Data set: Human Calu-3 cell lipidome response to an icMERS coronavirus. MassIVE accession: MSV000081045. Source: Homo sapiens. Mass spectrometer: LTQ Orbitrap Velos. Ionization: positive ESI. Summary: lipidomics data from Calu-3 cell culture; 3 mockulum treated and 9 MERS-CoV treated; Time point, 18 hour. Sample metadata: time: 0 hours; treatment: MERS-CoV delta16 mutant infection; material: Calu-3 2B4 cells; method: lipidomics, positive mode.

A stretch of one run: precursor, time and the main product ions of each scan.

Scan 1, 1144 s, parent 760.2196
183.9785 ... 93
221.0706 ... 7
223.1255 ... 8
281.0580 ... 100
282.1495 ... 38
283.1087 ... 55
295.1910 ... 8
299.0224 ... 18
300.1107 ... 7
301.0692 ... 11
341.0334 ... 13
342.0586 ... 7
343.0777 ... 11
355.1720 ... 12
357.1364 ... 7
360.0757 ... 10
398.7410 ... 7
415.1050 ... 9
417.2151 ... 7
429.2112 ... 49
430.1356 ... 26
431.1712 ... 63
496.4991 ... 7
503.1178 ... 58
504.1547 ... 40
505.1409 ... 94
518.5633 ... 16
561.6317 ... 7
604.2260 ... 7
606.7158 ... 7
657.2195 ... 11
699.5273 ... 10
701.4515 ... 8
742.0892 ... 7
743.1561 ... 33
751.3841 ... 7

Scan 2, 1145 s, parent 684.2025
147.0658 ... 7
149.0450 ... 28
207.0327 ... 8
221.0846 ... 47
223.0637 ... 6
225.0431 ... 29
239.0952 ... 14
266.9992 ... 9
281.0514 ... 18
285.0099 ... 17
299.0616 ... 13
341.0179 ... 100
355.0704 ... 66
359.0289 ... 73
400.9848 ... 17
418.9961 ... 4
429.0886 ... 41
475.0049 ... 6

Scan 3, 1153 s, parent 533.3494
191.0575 ... 7
193.0837 ... 12
295.0938 ... 8
313.1762 ... 30
329.2506 ... 11
330.7937 ... 7
391.2613 ... 20
392.4453 ... 60
401.8145 ... 16
403.3492 ... 8
405.4298 ... 11
413.4497 ... 8
415.3162 ... 10
416.0067 ... 9
439.4605 ... 6
441.2761 ... 7
442.5232 ... 8
451.2186 ... 17
459.4638 ... 20
470.4334 ... 14
471.3829 ... 20
472.8148 ... 8
473.7089 ... 18
474.3802 ... 18
475.3765 ... 34
477.2949 ... 45
478.3993 ... 8
487.5156 ... 39
488.8804 ... 15
489.9857 ... 6
497.5240 ... 34
503.2830 ... 7
505.4604 ... 11
515.3047 ... 100
516.2766 ... 21
525.1319 ... 41

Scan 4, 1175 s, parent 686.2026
147.0655 ... 15
149.0448 ... 49
151.0415 ... 8
207.0331 ... 12
221.0845 ... 64
222.0852 ... 14
223.0799 ... 20
225.0436 ... 40
227.0392 ... 12
227.2007 ... 61
239.0945 ... 21
266.9981 ... 9
281.0509 ... 19
282.0514 ... 8
283.0484 ... 13
285.0097 ... 21
286.0094 ... 9
287.0070 ... 12
299.0603 ... 11
301.0611 ... 8
341.0174 ... 96
342.0183 ... 57
343.0155 ... 100
355.0698 ... 53
356.0704 ... 35
357.0675 ... 68
359.0288 ... 63
360.0291 ... 35
361.0259 ... 74
400.9836 ... 9
402.9823 ... 22
429.0890 ... 25
430.0872 ... 19
431.0867 ... 59
477.0027 ... 13
524.2709 ... 17

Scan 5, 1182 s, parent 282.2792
121.0208 ... 5
135.0167 ... 5
184.1425 ... 4
211.1247 ... 6
247.2459 ... 48
252.2711 ... 34
264.2555 ... 34
265.2249 ... 100

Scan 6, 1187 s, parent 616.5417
140.0359 ... 5
475.4653 ... 6
476.4883 ... 23
477.5136 ... 22
502.5027 ... 26
503.5020 ... 100
504.4945 ... 83

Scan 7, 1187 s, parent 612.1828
147.0660 ... 4
149.0449 ... 17
221.0845 ... 28
222.0856 ... 6
223.0806 ... 12
239.0951 ... 8
241.0906 ... 4
266.9995 ... 5
281.0511 ... 17
282.0517 ... 5
283.0482 ... 10
285.0100 ... 11
286.0114 ... 5
287.0079 ... 8
299.0618 ... 9
301.0590 ... 8
355.0702 ... 70
356.0709 ... 38
357.0678 ... 100
400.9852 ... 5
401.9854 ... 5
402.9828 ... 15
416.0372 ... 5
417.0358 ... 13
420.9939 ... 4

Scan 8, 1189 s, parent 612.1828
220.9586 ... 5
283.0577 ... 5
355.0606 ... 53
356.0322 ... 30
357.0458 ... 100
371.1766 ... 5
373.1525 ... 5
579.0702 ... 8
594.5856 ... 5
595.4547 ... 9

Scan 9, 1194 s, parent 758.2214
147.0656 ... 16
149.0449 ... 65
167.0552 ... 8
184.0733 ... 55
207.0326 ... 10
221.0845 ... 47
223.0633 ... 4
225.0430 ... 31
239.0963 ... 9
266.9991 ... 6
281.0512 ... 100
285.0094 ... 13
299.0621 ... 74
326.9669 ... 13
341.0179 ... 65
344.9770 ... 17
355.0702 ... 44
359.0289 ... 55
400.9814 ... 6
415.0371 ... 59
429.0882 ... 10
475.0025 ... 7

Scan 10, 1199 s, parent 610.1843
147.0656 ... 4
149.0449 ... 13
221.0845 ... 29
239.0953 ... 9
266.9992 ... 10
281.0514 ... 20
285.0098 ... 20
299.0620 ... 12
355.0702 ... 100
400.9847 ... 15
415.0370 ... 10
418.9958 ... 4

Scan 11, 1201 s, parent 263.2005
123.1033 ... 26
133.0812 ... 4
135.0154 ... 74
137.1323 ... 5
149.0254 ... 40
150.0934 ... 5
151.0853 ... 21
161.0152 ... 15
163.0746 ... 28
165.1618 ... 20
175.1266 ... 97
176.1638 ... 6
177.1391 ... 4
179.0813 ... 10
189.1391 ... 19
193.0847 ... 5
203.1319 ... 12
205.2086 ... 9
207.1827 ... 6
221.0337 ... 11
245.1829 ... 100
246.1674 ... 6

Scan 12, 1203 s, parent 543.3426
215.1358 ... 8
216.1919 ... 6
283.1747 ... 9
436.9941 ... 4
458.0515 ... 5
483.4927 ... 5
485.3558 ... 100
525.4185 ... 17
526.5118 ... 13
535.0330 ... 21
